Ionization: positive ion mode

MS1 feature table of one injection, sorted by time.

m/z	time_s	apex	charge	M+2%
565.565	927	1.4e1	-	-
354.937	927	1.3e1	-	-
640.598	927	7.1e0	-	-
546.501	928	2.6e1	-	-
650.666	928	2.0e1	-	-
662.677	928	1.5e1	-	-
610.620	928	1.4e1	-	-
532.480	928	1.3e1	-	-
185.989	928	1.3e1	-	-
157.084	928	1.1e1	-	-
694.631	928	9.1e0	-	-
507.285	929	1.8e1	-	-
188.986	929	1.4e1	-	-
535.494	929	1.2e1	-	-
286.910	929	2.6e1	-	-
636.648	929	2.1e1	-	-
549.527	929	1.2e1	-	-
656.637	929	1.0e1	-	-
732.744	929	8.8e0	-	-
359.247	929	6.8e0	-	-
566.566	930	3.5e1	-	-
536.528	930	3.1e1	-	-
158.968	930	2.0e1	-	-
240.893	930	1.1e1	-	-
494.822	931	2.8e1	-	-
606.595	931	2.6e1	-	-
224.995	931	1.8e1	-	-
579.583	931	1.5e1	-	-
525.522	931	1.1e1	-	-
663.689	931	1.0e1	-	-
272.887	931	9.1e0	-	-
550.531	931	3.3e1	-	-
633.624	931	1.8e1	-	-
541.211	931	1.3e1	-	-
500.519	931	1.2e1	-	-
111.281	931	1.1e1	-	-
112.112	931	8.4e0	-	-
138.980	932	3.6e1	-	-
548.539	932	3.4e1	-	-
165.996	932	3.0e1	-	-
